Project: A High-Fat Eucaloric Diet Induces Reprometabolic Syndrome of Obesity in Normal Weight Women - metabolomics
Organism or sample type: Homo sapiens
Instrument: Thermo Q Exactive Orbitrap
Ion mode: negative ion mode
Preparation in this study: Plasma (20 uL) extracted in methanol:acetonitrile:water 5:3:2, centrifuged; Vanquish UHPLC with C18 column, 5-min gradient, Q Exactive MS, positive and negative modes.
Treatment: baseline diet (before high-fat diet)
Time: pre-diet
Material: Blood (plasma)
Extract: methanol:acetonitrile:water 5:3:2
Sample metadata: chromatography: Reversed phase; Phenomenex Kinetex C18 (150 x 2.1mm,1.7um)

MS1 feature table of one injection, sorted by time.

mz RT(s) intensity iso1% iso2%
153.041 66 1.1e4 - -
159.066 66 1.1e4 - -
158.056 66 1.0e4 - -
118.950 66 1.0e4 - -
139.943 66 1.0e4 - -
234.898 66 1.0e4 - -
221.068 66 9.7e3 - -
169.086 66 9.7e3 - -
131.035 66 1.3e4 - -
144.056 66 1.1e4 - -
107.035 68 2.7e4 - -
94.040 68 1.6e4 - -
142.989 68 1.6e4 - -
125.054 68 1.1e4 - -
116.934 68 1.1e4 - -
125.023 68 1.0e4 - -
76.957 68 9.9e3 - -
200.067 68 9.6e3 - -
154.946 68 2.2e5 - -
118.926 68 2.2e5 - -
116.923 68 5.5e4 - -
116.931 68 3.8e4 - -
156.004 68 1.7e4 - -
124.039 68 1.5e4 - -
221.121 68 1.1e4 - -
177.967 68 1.0e4 - -
156.943 69 1.7e4 - -
198.051 69 1.0e4 - -
194.056 69 1.7e4 - -
115.002 69 1.7e4 - -
172.965 69 9.9e3 - -
232.059 70 3.4e4 - -
131.035 70 1.7e4 - -
207.077 70 9.9e3 - -
257.925 71 2.0e4 - -
293.892 71 9.8e3 - -
100.998 71 1.6e5 - -
99.990 71 3.0e4 - -
94.003 71 2.7e4 - -
114.030 71 2.4e4 - -
118.013 71 1.9e4 - -
204.063 71 1.7e4 - -
80.000 71 1.3e4 - -
246.888 71 1.1e4 - -
134.895 71 2.6e4 - -
200.952 71 1.4e4 - -
143.034 71 9.8e3 - -
92.964 73 1.6e4 - -
147.030 74 1.1e4 - -
172.965 74 1.0e4 - -
189.010 74 2.3e4 - -
94.982 74 1.9e4 - -
187.015 74 1.9e4 - -
117.931 74 1.3e4 - -
147.040 74 9.6e3 - -
107.049 75 4.3e4 - -
115.002 75 1.1e4 - -
116.924 76 5.6e4 - -
79.956 76 2.6e4 - -
155.946 76 2.2e4 - -
145.024 76 1.5e4 - -
226.999 76 1.3e4 - -
244.028 76 1.0e4 - -
221.012 76 9.5e3 - -
115.014 76 4.8e4 - -
237.007 76 3.3e4 - -
233.924 76 1.4e4 - -
100.998 77 1.6e5 - -
188.006 77 1.9e4 - -
76.003 77 1.6e4 - -
184.072 77 1.1e4 - -
96.027 77 1.1e4 - -
179.882 77 1.0e4 - -
190.006 78 1.1e4 - -
158.938 78 3.6e4 - -
169.086 79 1.0e4 - -
290.894 79 9.5e3 - -
100.003 80 1.1e5 - -
116.924 80 5.0e4 - -
97.003 80 4.1e4 - -
278.930 80 1.3e4 - -
190.928 80 1.2e4 - -
157.024 80 1.2e4 - -
145.086 80 1.1e4 - -
172.965 80 1.1e4 - -
116.940 80 1.0e4 - -
255.233 80 1.0e4 - -
236.878 80 9.5e3 - -
272.883 81 7.6e4 - -
90.018 81 7.5e4 - -
256.846 81 2.7e4 - -
106.013 81 2.1e4 - -
154.025 81 1.6e4 - -
193.926 81 1.5e4 - -
123.030 81 1.3e4 - -
117.931 81 1.2e4 - -
130.013 81 2.4e4 - -
73.015 81 1.9e4 - -
131.035 81 1.2e4 - -
141.091 81 1.0e4 - -
153.066 81 9.5e3 - -
85.003 82 3.5e5 - -
157.920 82 1.5e4 - -
83.000 82 1.2e4 - -
350.861 82 1.2e4 - -
234.898 82 1.1e4 - -
85.998 82 1.1e4 - -
156.954 82 1.4e5 - -
194.939 82 1.1e5 - -
156.920 82 1.0e5 - -
138.909 82 7.6e4 - -
152.938 82 6.4e4 - -
178.962 82 4.9e4 - -
200.944 82 4.8e4 - -
254.961 82 4.5e4 - -
166.957 82 3.8e4 - -
118.941 82 3.6e4 - -
300.912 82 3.0e4 - -
234.932 82 2.6e4 - -
174.920 82 2.3e4 - -
136.969 82 2.2e4 - -
164.977 82 2.0e4 - -
254.907 82 1.9e4 - -
114.038 82 1.9e4 - -
200.910 82 1.9e4 - -
273.883 82 1.7e4 - -
216.888 82 1.6e4 - -
241.945 82 1.4e4 - -
195.939 82 1.2e4 - -
314.928 82 1.1e4 - -
110.969 82 1.0e4 - -
162.959 83 2.0e5 - -
240.945 83 1.5e5 - -
122.966 83 4.2e4 - -
198.965 83 3.8e4 - -
222.927 83 3.4e4 - -
246.898 83 1.5e4 - -
242.942 83 1.4e4 - -
236.912 83 1.3e4 - -
276.943 83 1.2e4 - -
196.868 83 1.2e4 - -
164.947 83 1.1e4 - -
184.949 83 2.5e5 - -
100.984 83 1.8e5 - -
176.983 83 1.4e5 - -
228.932 83 1.1e5 - -
188.939 83 1.1e5 - -
144.922 83 7.8e4 - -
178.902 83 7.5e4 - -
150.961 83 7.2e4 - -
204.970 83 6.6e4 - -
168.972 83 5.1e4 - -
180.925 83 4.7e4 - -
262.928 83 4.3e4 - -
144.974 83 3.8e4 - -
294.904 83 3.6e4 - -
244.875 83 3.4e4 - -
116.961 83 2.9e4 - -
270.943 83 2.7e4 - -
182.988 83 2.6e4 - -
142.948 83 2.4e4 - -
124.982 83 2.2e4 - -
164.956 83 2.2e4 - -
99.027 83 2.1e4 - -
334.897 83 1.9e4 - -
220.913 83 1.8e4 - -
185.949 83 1.6e4 - -
104.017 83 1.6e4 - -
310.936 83 1.6e4 - -
368.901 83 1.5e4 - -
400.870 83 1.5e4 - -
118.950 83 1.3e4 - -
322.894 83 1.3e4 - -
108.027 83 1.0e4 - -
87.027 83 9.5e3 - -
190.954 84 3.8e5 - -
206.897 84 1.3e5 - -
256.927 84 1.2e5 - -
163.967 84 5.0e4 - -
296.920 84 4.3e4 - -
208.921 84 4.1e4 - -
308.933 84 3.8e4 - -
246.890 84 3.2e4 - -
330.915 84 2.8e4 - -
230.947 84 2.4e4 - -
186.929 84 2.3e4 - -
290.915 84 1.5e4 - -
390.883 84 1.1e4 - -
149.060 84 1.1e4 - -
258.943 84 2.6e5 - -
232.965 84 1.3e5 - -
230.955 84 1.2e5 - -
324.915 84 1.0e5 - -
232.925 84 6.8e4 - -
252.938 84 5.0e4 - -
272.958 84 3.9e4 - -
224.942 84 3.4e4 - -
364.907 84 2.6e4 - -
276.909 84 2.5e4 - -
398.903 84 2.5e4 - -
338.930 84 2.3e4 - -
432.894 84 1.6e4 - -
252.904 84 1.5e4 - -
210.936 84 1.4e4 - -
246.945 84 1.2e4 - -
322.949 84 1.2e4 - -
326.930 85 1.9e5 - -
102.955 85 1.2e5 - -
128.979 85 9.2e4 - -
184.915 85 9.0e4 - -
392.902 85 6.2e4 - -
342.873 85 4.6e4 - -
340.946 85 4.0e4 - -
104.952 85 4.0e4 - -
298.943 85 3.4e4 - -
244.971 85 2.7e4 - -
320.925 85 2.1e4 - -
278.924 85 2.0e4 - -
344.896 85 1.8e4 - -
158.006 85 1.4e4 - -
314.878 85 1.3e4 - -
376.921 85 1.3e4 - -
207.898 85 1.2e4 - -
155.990 85 1.1e4 - -
254.927 85 1.0e4 - -
394.918 85 1.3e5 - -
274.886 85 7.3e4 - -
460.890 85 5.3e4 - -
408.933 85 3.4e4 - -
466.891 85 2.7e4 - -
500.882 85 2.0e4 - -
170.943 85 1.6e4 - -
474.905 85 1.5e4 - -
346.912 85 1.2e4 - -
422.913 85 2.8e5 - -
300.953 85 1.1e5 - -
462.905 85 9.7e4 - -
528.877 85 4.4e4 - -
229.019 85 4.2e4 - -
476.921 85 3.3e4 - -
129.975 85 3.1e4 - -
238.932 85 2.9e4 - -
306.919 85 2.2e4 - -
568.870 85 2.0e4 - -
534.878 85 2.0e4 - -
254.917 85 1.2e4 - -
331.959 85 1.1e4 - -
356.941 86 3.6e5 - -
530.893 86 8.2e4 - -
596.865 86 4.9e4 - -
157.011 86 2.9e4 - -
410.861 86 2.3e4 - -
610.880 86 2.3e4 - -
140.979 86 2.2e4 - -
559.891 86 1.7e4 - -
636.857 86 1.2e4 - -
262.954 86 1.0e4 - -
171.002 86 6.1e4 - -
93.990 86 1.9e4 - -
153.981 86 1.6e4 - -
358.936 86 1.2e4 - -
424.929 87 1.8e5 - -
598.880 87 7.8e4 - -
492.917 87 5.8e4 - -
664.852 87 4.2e4 - -
678.868 87 2.2e4 - -
577.876 87 2.1e4 - -
573.906 87 1.5e4 - -
490.900 87 2.7e5 8 -
368.941 87 1.6e5 - -
504.916 87 1.6e5 - -
626.875 87 1.6e5 10 -
438.944 87 1.3e5 - -
694.863 87 1.1e5 - -
762.852 87 5.8e4 - -
666.868 87 5.0e4 - -
506.932 87 4.4e4 - -
544.908 87 4.0e4 - -
732.840 87 3.6e4 - -
680.883 87 2.8e4 - -
531.900 87 2.6e4 - -
814.844 87 2.4e4 - -
423.916 87 2.4e4 - -
800.827 87 2.1e4 - -
398.930 87 1.8e4 - -
611.869 87 1.6e4 - -
436.928 87 1.4e5 - -
656.887 87 4.1e4 - -
612.896 87 3.8e4 - -
734.854 87 2.5e4 - -
434.918 87 2.2e4 - -
746.855 87 2.0e4 - -
452.923 88 3.7e5 8 -
302.969 88 3.5e5 5 -
558.888 88 2.4e5 - -
370.956 88 2.1e5 8 -
234.981 88 1.9e5 - -
640.891 88 1.5e5 9 -
572.903 88 1.4e5 - -
588.898 88 1.3e5 - -
670.903 88 7.9e4 - -
126.995 88 5.6e4 - -
574.862 88 4.9e4 - -
506.874 88 4.3e4 - -
830.839 88 3.9e4 - -
642.849 88 3.8e4 - -
438.886 88 3.5e4 - -
440.902 88 3.5e4 - -
158.990 88 3.5e4 - -
604.872 88 3.3e4 - -
710.836 88 3.0e4 - -
314.969 88 2.9e4 - -
366.930 88 2.6e4 - -
524.895 88 2.5e4 - -
520.946 88 2.4e4 - -
614.855 88 2.3e4 - -
236.939 88 2.2e4 - -
357.945 88 2.2e4 - -
182.977 88 2.1e4 - -
330.943 88 2.0e4 - -
166.011 88 1.9e4 - -
263.972 88 1.6e4 - -
426.923 88 1.6e4 - -
502.906 88 1.6e4 - -
116.053 88 1.6e4 - -
592.881 88 1.5e4 - -
157.051 88 1.4e4 - -
534.926 88 2.6e5 12 -
520.910 88 1.9e5 10 -
602.914 88 1.6e5 - -
384.972 88 1.2e5 - -
708.879 88 9.4e4 - -
518.931 88 9.4e4 - -
586.919 88 8.4e4 - -
452.959 88 7.9e4 - -
382.956 88 7.6e4 - -
450.944 88 7.1e4 - -
776.867 88 6.3e4 - -
684.919 88 5.9e4 - -
844.854 88 4.0e4 - -
738.893 88 2.8e4 - -
724.850 88 2.7e4 - -
778.824 88 2.1e4 - -
674.884 88 1.9e4 - -
538.910 88 1.8e4 - -
497.908 88 1.5e4 - -
722.894 89 6.8e4 - -
399.955 89 5.8e4 - -
736.910 89 5.4e4 - -
588.877 89 3.4e4 - -
858.869 89 3.2e4 - -
565.895 89 2.3e4 - -
516.921 89 1.7e4 - -
437.932 89 1.5e4 - -
606.897 89 2.6e4 - -
548.942 90 3.1e5 11 -
316.984 90 2.0e5 - -
630.945 90 2.0e5 16 -
616.930 90 1.8e5 15 -
331.967 90 1.1e5 - -
654.907 90 8.7e4 - -
698.935 90 7.9e4 - -
532.947 90 6.9e4 - -
467.943 90 5.3e4 - -
790.883 90 5.2e4 - -
780.938 90 3.7e4 - -
656.862 90 3.6e4 - -
752.907 90 3.6e4 - -
766.921 90 3.2e4 - -
806.854 90 3.1e4 - -
199.069 90 3.0e4 - -
686.875 90 2.7e4 - -
448.934 90 2.4e4 - -
872.884 90 2.3e4 - -
428.988 90 2.1e4 - -
792.839 90 2.0e4 - -
782.892 90 1.4e4 - -
600.935 90 6.2e4 - -
668.922 90 5.5e4 - -
264.980 90 4.2e4 - -
563.961 90 3.3e4 - -
700.892 90 3.2e4 - -
804.898 90 3.2e4 - -
818.912 90 2.9e4 - -
764.941 90 2.1e4 - -
496.976 90 1.5e4 - -
141.008 91 2.8e4 - -
196.992 91 2.6e4 - -
562.957 91 3.0e5 - -
644.961 91 1.9e5 18 -
658.977 91 1.6e5 - -
248.997 91 1.5e5 - -
740.980 91 5.4e4 - -
750.926 91 4.7e4 - -
464.959 91 4.6e4 - -
614.950 91 4.3e4 - -
546.963 91 4.0e4 - -
332.968 91 3.3e4 - -
794.952 91 3.2e4 - -
808.968 91 3.1e4 - -
